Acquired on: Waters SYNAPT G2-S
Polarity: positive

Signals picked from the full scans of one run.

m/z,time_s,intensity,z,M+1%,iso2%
685.1751,735,6.6e3,-,-,-
687.1897,735,5.8e3,-,-,-
202.0705,735,4.8e3,-,-,-
815.3960,735,3.4e3,-,-,-
791.3795,735,2.9e3,-,-,-
817.3959,735,2.8e3,-,-,-
746.3795,735,2.4e3,-,-,-
760.3779,735,2.2e3,-,-,-
584.1565,740,8.3e3,-,-,-
116.0706,740,6.5e3,-,-,-
374.2134,740,4.5e3,-,-,-
346.2073,740,2.9e3,-,-,-
835.2290,740,2.9e3,-,-,-
832.4067,740,2.6e3,-,-,-
828.0900,740,2.6e3,-,-,-
841.4057,740,2.5e3,-,-,-
206.1516,744,6.5e3,-,-,-
129.1022,744,5.6e3,-,-,-
420.1615,748,8.3e3,-,-,-
798.1978,748,5.3e3,-,-,-
230.0956,748,5.2e3,-,-,-
186.1057,748,4.4e3,-,-,-
156.0767,748,4.2e3,-,-,-
815.1620,748,3.3e3,-,-,-
461.1237,757,7.6e3,-,-,-
273.1439,757,5.7e3,-,-,-
610.1815,762,4.6e3,1,40,-
210.0887,762,3.9e3,-,-,-
112.1122,762,2.7e3,-,-,-
601.3311,765,5.1e3,1,41,-
834.2357,765,4.9e3,-,-,-
848.5586,765,4.3e3,-,-,-
357.2228,765,2.9e3,-,-,-
843.4051,765,1.7e3,-,-,-
797.3886,765,1.7e3,-,-,-
813.1659,770,6.3e3,-,-,-
798.3419,770,4.5e3,-,-,-
798.6454,770,3.9e3,-,-,-
799.7005,770,3.4e3,-,-,-
847.9290,770,3.0e3,2,161,-
844.4412,770,2.6e3,-,-,-
815.3735,770,2.0e3,-,-,-
823.3931,774,3.7e3,-,-,-
761.2123,774,3.3e3,-,-,-
795.2849,783,8.0e3,-,-,-
812.5485,783,6.7e3,-,-,-
810.0580,783,5.1e3,-,-,-
810.1167,783,3.3e3,-,-,-
828.4261,783,2.9e3,-,-,-
809.8629,786,4.4e3,-,-,-
827.4151,786,3.2e3,-,-,-
211.1074,786,1.9e3,-,-,-
263.1597,791,4.2e3,-,-,-
849.4121,791,3.1e3,-,-,-
833.2423,795,5.4e3,-,-,-
128.0704,808,6.1e3,-,-,-
819.4044,808,3.5e3,-,-,-
847.9132,813,3.5e3,-,-,-
825.3908,816,6.0e3,-,-,-
749.3594,816,4.6e3,-,-,-
830.4514,816,4.5e3,-,-,-
783.8666,816,4.5e3,-,-,-
824.9079,816,4.4e3,-,-,-
766.6411,816,4.4e3,-,-,-
801.6163,821,7.1e3,-,-,-
803.7603,821,7.1e3,-,-,-
783.3794,821,7.1e3,-,-,-
801.4779,821,6.5e3,-,-,-
756.0007,821,6.2e3,-,-,-
846.6467,821,5.9e3,-,-,-
767.1286,821,5.7e3,-,-,-
842.8458,821,5.6e3,-,-,-
801.2352,821,5.3e3,-,-,-
845.2495,821,4.9e3,-,-,-
756.1258,821,4.6e3,-,-,-
767.3728,821,4.0e3,-,-,-
847.9529,821,3.9e3,-,-,-
803.9486,825,8.4e3,-,-,-
841.9627,825,8.4e3,-,-,-
807.1466,825,6.9e3,1,64,-
847.3541,825,6.5e3,2,63,-
792.0729,825,6.4e3,-,-,-
806.0033,825,6.2e3,-,-,-
805.8024,825,6.1e3,-,-,-
765.1411,825,6.0e3,-,-,-
807.0044,825,5.8e3,-,-,-
804.0098,825,5.8e3,-,-,-
845.4521,825,5.7e3,-,-,-
801.4205,825,5.5e3,-,-,-
847.8003,825,5.2e3,-,-,-
803.0500,825,4.8e3,-,-,-
847.2029,825,4.3e3,-,-,-
849.7616,825,4.1e3,-,-,-
770.1394,825,3.6e3,-,-,-
847.5529,830,7.5e3,-,-,-
807.6315,830,7.3e3,-,-,-
785.3915,830,5.9e3,-,-,-
786.3940,830,5.2e3,-,-,-
803.8797,830,4.6e3,-,-,-
842.4011,830,4.6e3,-,-,-
832.1488,830,4.5e3,-,-,-
838.7668,830,3.7e3,-,-,-
832.6510,834,7.9e3,2,61,-
841.4506,834,7.9e3,-,-,-
803.6905,834,7.4e3,-,-,-
786.1934,834,7.1e3,-,-,-
703.1642,834,6.4e3,-,-,-
699.6723,834,6.1e3,-,-,-
801.3819,834,6.0e3,-,-,-
841.2023,834,5.5e3,-,-,-
783.6243,834,5.2e3,-,-,-
838.6487,834,4.4e3,-,-,-
801.1489,834,3.9e3,-,-,-
767.0029,838,8.4e3,-,-,-
841.3063,838,6.7e3,-,-,-
699.7088,838,6.6e3,-,-,-
770.1881,838,6.0e3,-,-,-
839.7452,838,5.4e3,-,-,-
801.2756,838,5.4e3,-,-,-
841.2528,838,5.1e3,-,-,-
840.1446,838,5.0e3,2,152,-
699.7970,838,4.8e3,-,-,-
840.0969,838,4.6e3,-,-,-
770.3752,843,8.5e3,-,-,-
770.2898,843,6.3e3,-,-,-
841.5090,843,5.6e3,-,-,-
810.6977,843,5.4e3,-,-,-
810.2394,843,4.1e3,-,-,-
800.2383,843,4.1e3,-,-,-
799.4344,846,6.3e3,-,-,-
800.4246,846,5.8e3,-,-,-
835.0985,846,4.8e3,-,-,-
765.1299,846,4.8e3,-,-,-
840.4601,846,4.5e3,-,-,-
846.7662,851,3.6e3,-,-,-
804.3838,851,3.5e3,-,-,-
762.4115,855,6.3e3,-,-,-
808.7550,855,5.2e3,-,-,-
762.2681,855,5.2e3,-,-,-
842.4413,855,4.8e3,-,-,-
814.1396,855,4.8e3,-,-,-
699.5887,855,4.2e3,-,-,-
764.9941,855,4.0e3,-,-,-
835.4115,855,4.0e3,-,-,-
814.2041,860,8.7e3,3,81,-
814.3397,860,7.6e3,-,-,-
763.5677,860,7.3e3,-,-,-
803.6977,860,5.2e3,-,-,-
837.1472,860,4.6e3,-,-,-
841.1065,860,4.4e3,-,-,-
845.1519,860,4.4e3,-,-,-
799.7607,860,4.2e3,-,-,-
810.8978,860,3.1e3,-,-,-
833.9122,860,3.1e3,-,-,-
770.3908,864,5.8e3,-,-,-
841.5656,864,5.0e3,-,-,-
806.3998,864,4.0e3,-,-,-
766.7676,864,3.2e3,-,-,-
843.5624,864,3.1e3,-,-,-
845.4428,867,3.4e3,-,-,-
829.8157,867,3.2e3,-,-,-
814.6759,867,3.1e3,-,-,-
822.8076,872,5.3e3,-,-,-
799.6610,872,4.4e3,-,-,-
820.4285,872,4.3e3,-,-,-
808.9367,872,4.2e3,-,-,-
770.4252,872,2.7e3,-,-,-
763.2861,876,6.0e3,-,-,-
840.5654,876,5.0e3,-,-,-
799.4201,876,4.1e3,-,-,-
785.4125,876,3.8e3,-,-,-
807.3896,876,3.7e3,-,-,-
798.6199,876,3.3e3,-,-,-
839.8248,876,3.3e3,-,-,-
836.8971,876,3.2e3,-,-,-
809.0920,876,3.2e3,-,-,-
763.2215,881,8.1e3,-,-,-
651.1118,881,7.0e3,-,-,-
348.0690,881,5.1e3,-,-,-
830.3007,881,4.9e3,-,-,-
814.0033,881,3.8e3,-,-,-
828.8720,881,3.6e3,-,-,-
635.1373,881,3.5e3,-,-,-
763.3811,885,6.0e3,-,-,-
814.2786,885,5.6e3,-,-,-
840.4391,885,4.7e3,-,-,-
793.6522,885,4.1e3,-,-,-
849.2678,885,4.0e3,-,-,-
763.5294,885,4.0e3,-,-,-
827.4102,885,3.9e3,-,-,-
484.1140,885,3.6e3,-,-,-
172.1079,890,5.4e3,-,-,-
839.6818,890,5.1e3,-,-,-
813.4102,890,4.1e3,-,-,-
848.4249,890,3.6e3,-,-,-
821.3529,894,2.2e3,-,-,-
527.1555,897,5.7e3,-,-,-
136.0617,897,3.7e3,-,-,-
781.1885,897,2.8e3,-,-,-
814.4180,902,4.2e3,-,-,-
